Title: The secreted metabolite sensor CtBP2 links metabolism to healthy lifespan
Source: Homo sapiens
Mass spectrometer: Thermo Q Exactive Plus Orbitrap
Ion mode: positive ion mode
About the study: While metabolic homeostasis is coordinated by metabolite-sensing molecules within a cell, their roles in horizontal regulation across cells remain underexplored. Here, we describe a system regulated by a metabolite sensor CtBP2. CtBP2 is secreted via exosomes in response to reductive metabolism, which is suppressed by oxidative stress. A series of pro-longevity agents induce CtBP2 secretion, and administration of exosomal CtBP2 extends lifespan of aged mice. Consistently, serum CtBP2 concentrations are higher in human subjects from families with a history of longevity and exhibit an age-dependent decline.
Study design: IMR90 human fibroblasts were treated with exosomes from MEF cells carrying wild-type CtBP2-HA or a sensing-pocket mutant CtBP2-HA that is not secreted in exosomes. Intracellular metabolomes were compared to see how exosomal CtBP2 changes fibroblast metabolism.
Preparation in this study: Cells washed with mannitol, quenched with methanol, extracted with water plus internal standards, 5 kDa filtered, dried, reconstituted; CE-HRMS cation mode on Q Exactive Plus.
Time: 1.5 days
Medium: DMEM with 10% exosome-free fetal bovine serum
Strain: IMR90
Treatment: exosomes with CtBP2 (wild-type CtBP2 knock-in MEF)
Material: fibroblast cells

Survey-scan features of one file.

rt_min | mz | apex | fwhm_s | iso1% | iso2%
7.59 | 139.083 | 2.5e4 | 3 | - | -
7.59 | 97.028 | 1.5e4 | 2 | - | -
7.59 | 99.044 | 1.2e4 | 33 | - | -
7.60 | 85.028 | 7.2e4 | 2 | 4 | -
7.60 | 163.084 | 1.6e4 | 4 | - | -
7.60 | 132.077 | 1.5e5 | 2 | - | -
7.60 | 127.039 | 4.5e4 | 4 | 5 | -
7.60 | 163.060 | 1.9e4 | 4 | 5 | -
7.61 | 203.102 | 6.2e4 | 4 | 8 | -
7.61 | 377.689 | 2.5e4 | 4 | 10 | -
7.61 | 254.161 | 1.6e4 | 6 | - | -
7.63 | 207.080 | 1.2e4 | 3 | - | -
7.64 | 378.660 | 3.8e4 | 4 | 31 | -
7.64 | 244.154 | 3.1e4 | 3 | 15 | -
7.64 | 113.060 | 1.3e4 | 24 | - | -
7.65 | 168.979 | 4.7e4 | 11 | - | -
7.65 | 136.953 | 1.9e4 | 25 | - | -
7.65 | 230.113 | 1.7e4 | 3 | - | -
7.65 | 141.091 | 1.4e4 | 8 | - | -
7.65 | 170.979 | 1.2e4 | 29 | - | -
7.66 | 385.668 | 4.5e4 | 4 | 35 | -
7.67 | 191.102 | 9.1e4 | 4 | 8 | -
7.67 | 147.113 | 2.1e4 | 2 | - | -
7.67 | 156.077 | 1.8e4 | 2 | - | -
7.67 | 204.196 | 1.5e4 | 3 | - | -
7.67 | 175.119 | 1.5e4 | 2 | - | -
7.67 | 234.170 | 1.9e4 | 4 | 13 | -
7.68 | 193.082 | 1.3e5 | 3 | 6 | -
7.68 | 204.098 | 9.9e4 | 3 | 7 | -
7.68 | 241.154 | 4.8e4 | 11 | - | -
7.68 | 205.073 | 2.9e4 | 3 | 16 | -
7.69 | 218.211 | 1.0e5 | 3 | 12 | -
7.69 | 224.128 | 2.9e4 | 31 | 15 | -
7.70 | 365.137 | 8.1e4 | 3 | 13 | 5
7.70 | 228.232 | 6.4e4 | 3 | 15 | -
7.70 | 504.585 | 3.4e4 | 3 | 76 | -
7.70 | 217.154 | 2.4e4 | 3 | - | -
7.71 | 248.149 | 7.9e4 | 3 | 10 | -
7.72 | 258.206 | 2.5e4 | 3 | - | -
7.72 | 393.665 | 1.5e4 | 4 | 43 | -
7.72 | 509.916 | 1.4e4 | 3 | 68 | -
7.73 | 69.113 | 4.0e4 | 9 | - | -
7.73 | 258.108 | 1.3e4 | 3 | - | -
7.74 | 215.139 | 4.4e4 | 5 | 11 | -
7.75 | 381.124 | 6.2e4 | 3 | 13 | -
7.75 | 413.189 | 2.0e4 | 4 | 40 | -
7.75 | 812.086 | 1.6e4 | 3 | - | -
7.75 | 269.101 | 1.3e4 | 3 | - | -
7.76 | 134.045 | 5.7e4 | 3 | - | -
7.76 | 84.960 | 3.1e4 | 45 | - | -
7.76 | 192.063 | 1.7e4 | 3 | - | -
7.76 | 240.608 | 1.6e4 | 3 | - | -
7.76 | 173.055 | 1.4e4 | 3 | - | -
7.76 | 113.060 | 1.2e4 | 11 | - | -
7.77 | 395.140 | 3.4e4 | 2 | - | -
7.78 | 218.113 | 5.8e4 | 3 | 10 | -
7.78 | 217.118 | 5.6e4 | 4 | 11 | 10
7.78 | 242.284 | 3.1e4 | 4 | 19 | -
7.78 | 378.660 | 1.3e4 | 3 | 45 | -
7.79 | 409.156 | 2.6e4 | 2 | - | -
7.79 | 148.060 | 1.9e4 | 3 | - | -
7.79 | 826.103 | 1.8e4 | 2 | 22 | -
7.79 | 206.079 | 1.2e4 | 3 | - | -
7.79 | 282.119 | 6.2e4 | 3 | - | -
7.79 | 187.071 | 5.9e4 | 3 | - | -
7.79 | 230.113 | 3.3e4 | 5 | 11 | -
7.79 | 427.149 | 2.8e4 | 2 | 20 | -
7.79 | 84.044 | 1.3e4 | 3 | - | -
7.80 | 258.206 | 1.3e5 | 2 | 13 | -
7.80 | 88.021 | 5.3e4 | 2 | - | -
7.80 | 220.093 | 4.2e4 | 3 | - | -
7.80 | 89.038 | 1.4e4 | 3 | - | -
7.80 | 231.170 | 1.3e4 | 2 | - | -
7.81 | 134.027 | 7.3e4 | 3 | - | -
7.81 | 224.071 | 5.6e4 | 3 | - | -
7.81 | 224.074 | 5.0e4 | 3 | - | -
7.81 | 87.080 | 3.9e4 | 74 | - | -
7.82 | 445.141 | 1.1e5 | 3 | 12 | 7
7.82 | 246.108 | 6.0e4 | 2 | - | -
7.82 | 207.097 | 4.8e4 | 5 | - | -
7.82 | 260.185 | 3.2e4 | 3 | - | -
7.82 | 292.175 | 2.4e4 | 5 | - | -
7.82 | 508.363 | 1.6e4 | 5 | - | -
7.82 | 288.180 | 1.2e4 | 3 | - | -
7.83 | 115.243 | 4.8e4 | 3 | - | -
7.83 | 121.035 | 4.3e4 | 4 | - | -
7.83 | 303.227 | 3.1e4 | 3 | - | -
7.83 | 149.002 | 2.3e4 | 27 | - | -
7.83 | 178.089 | 1.5e4 | 5 | - | -
7.84 | 205.118 | 8.7e4 | 3 | 6 | -
7.84 | 739.107 | 3.6e4 | 4 | 18 | -
7.84 | 318.190 | 2.4e4 | 4 | - | -
7.84 | 225.090 | 2.1e4 | 4 | - | -
7.84 | 320.217 | 2.1e4 | 3 | - | -
7.84 | 261.030 | 1.8e4 | 2 | - | -
7.84 | 332.206 | 1.8e4 | 5 | - | -
7.84 | 117.840 | 1.6e4 | 3 | - | -
7.84 | 118.334 | 1.6e4 | 2 | - | -
7.84 | 520.311 | 1.4e4 | 4 | - | -
7.84 | 304.175 | 1.4e4 | 5 | - | -
7.84 | 236.162 | 1.4e4 | 2 | - | -
7.84 | 73.078 | 1.2e4 | 3 | - | -
7.84 | 346.222 | 1.2e4 | 3 | - | -
7.84 | 221.095 | 1.2e4 | 3 | - | -
7.85 | 156.042 | 4.6e4 | 3 | - | -
7.85 | 322.222 | 3.8e4 | 5 | - | -
7.85 | 140.068 | 3.8e4 | 2 | - | -
7.85 | 257.147 | 3.4e4 | 2 | - | -
7.85 | 306.190 | 3.0e4 | 5 | - | -
7.85 | 115.244 | 2.6e4 | 3 | - | -
7.85 | 209.095 | 1.6e4 | 2 | - | -
7.86 | 132.958 | 4.2e4 | 7 | - | -
7.86 | 164.984 | 4.1e4 | 13 | - | -
7.86 | 308.145 | 3.1e4 | 2 | - | -
7.86 | 276.180 | 1.9e4 | 5 | - | -
7.86 | 223.129 | 7.8e4 | 3 | - | -
7.86 | 269.222 | 3.0e4 | 3 | - | -
7.86 | 252.180 | 1.7e4 | 5 | - | -
7.87 | 262.164 | 1.0e5 | 3 | 12 | -
7.87 | 218.113 | 8.2e4 | 3 | - | -
7.87 | 118.089 | 7.2e4 | 3 | - | -
7.87 | 270.144 | 3.6e4 | 5 | 17 | -
7.87 | 667.086 | 1.8e4 | 3 | - | -
7.87 | 220.011 | 1.2e4 | 5 | - | -
7.88 | 224.128 | 2.6e4 | 8 | - | -
7.88 | 296.108 | 2.5e4 | 3 | - | -
7.88 | 232.129 | 1.9e4 | 3 | - | -
7.88 | 446.710 | 1.6e4 | 2 | 34 | -
7.89 | 103.628 | 2.8e4 | 3 | - | -
7.89 | 108.557 | 2.6e4 | 2 | - | -
7.89 | 239.069 | 1.8e4 | 9 | - | -
7.89 | 306.154 | 1.4e4 | 4 | - | -
7.89 | 128.032 | 1.4e4 | 5 | - | -
7.89 | 310.185 | 1.3e4 | 4 | - | -
7.89 | 349.247 | 1.2e4 | 2 | - | -
7.90 | 209.092 | 5.4e4 | 2 | 21 | -
7.90 | 370.053 | 3.0e4 | 3 | - | -
7.90 | 205.974 | 2.1e4 | 3 | - | -
7.90 | 194.117 | 2.0e4 | 6 | - | -
7.90 | 294.154 | 1.8e4 | 4 | - | -
7.91 | 156.076 | 2.5e4 | 6 | - | -
7.91 | 175.119 | 2.3e4 | 4 | - | -
7.91 | 76.039 | 2.2e4 | 4 | - | -
7.92 | 209.092 | 9.0e4 | 2 | 13 | -
7.92 | 229.154 | 5.8e4 | 6 | - | -
7.93 | 234.108 | 7.4e4 | 4 | 9 | -
7.93 | 659.984 | 4.9e4 | 4 | 10 | -
7.93 | 314.091 | 2.3e4 | 7 | 14 | -
7.93 | 69.113 | 2.1e4 | 11 | - | -
7.93 | 215.127 | 1.6e4 | 7 | - | -
7.93 | 137.029 | 1.4e4 | 6 | - | -
7.94 | 237.123 | 2.6e4 | 4 | 13 | -
7.94 | 181.987 | 2.3e4 | 8 | - | -
7.94 | 168.979 | 2.2e4 | 3 | - | -
7.94 | 262.116 | 1.4e4 | 3 | - | -
7.94 | 141.091 | 1.2e4 | 6 | - | -
7.95 | 205.082 | 9.2e4 | 2 | 7 | -
7.95 | 245.113 | 7.4e4 | 3 | 10 | 6
7.95 | 77.023 | 1.3e4 | 4 | - | -
7.95 | 69.070 | 1.2e4 | 2 | - | -
7.96 | 247.103 | 2.7e4 | 3 | - | -
7.97 | 230.248 | 4.6e4 | 3 | 13 | -
7.97 | 244.129 | 3.8e4 | 3 | - | -
7.97 | 217.154 | 3.0e4 | 3 | - | -
7.98 | 128.741 | 8.6e4 | 3 | - | -
7.98 | 272.186 | 6.5e4 | 3 | - | -
7.98 | 135.595 | 5.6e4 | 2 | - | -
7.98 | 87.093 | 2.8e4 | 4 | - | -
7.98 | 264.194 | 2.7e4 | 3 | - | -
7.98 | 75.031 | 1.5e4 | 2 | - | -
7.98 | 132.394 | 1.4e4 | 2 | - | -
7.98 | 118.122 | 1.2e4 | 5 | - | -
7.99 | 219.098 | 1.4e5 | 3 | - | -
7.99 | 69.070 | 9.7e4 | 3 | - | -
7.99 | 135.594 | 5.0e4 | 4 | - | -
7.99 | 118.942 | 2.6e4 | 3 | - | -
7.99 | 277.215 | 2.5e4 | 6 | - | -
7.99 | 448.211 | 1.6e4 | 3 | - | -
7.99 | 178.964 | 1.6e4 | 3 | - | -
7.99 | 104.963 | 1.6e4 | 3 | - | -
7.99 | 172.056 | 1.4e4 | 2 | - | -
7.99 | 129.328 | 1.2e4 | 3 | - | -
7.99 | 170.057 | 1.4e5 | 4 | - | -
7.99 | 285.179 | 7.6e4 | 3 | - | -
7.99 | 132.958 | 7.3e4 | 4 | - | -
7.99 | 154.084 | 5.5e4 | 3 | - | -
7.99 | 301.152 | 3.5e4 | 3 | - | -
7.99 | 350.229 | 3.1e4 | 3 | - | -
7.99 | 163.976 | 2.4e4 | 4 | - | -
7.99 | 132.395 | 2.2e4 | 2 | - | -
7.99 | 115.075 | 2.2e4 | 7 | - | -
7.99 | 273.029 | 2.1e4 | 3 | - | -
7.99 | 131.810 | 2.1e4 | 4 | - | -
7.99 | 119.019 | 1.9e4 | 14 | - | -
7.99 | 249.181 | 1.9e4 | 2 | - | -
7.99 | 522.379 | 1.7e4 | 3 | - | -
7.99 | 69.113 | 1.6e4 | 2 | - | -
7.99 | 147.112 | 1.6e4 | 4 | - | -
7.99 | 191.972 | 1.5e4 | 4 | - | -
7.99 | 205.988 | 1.4e4 | 3 | - | -
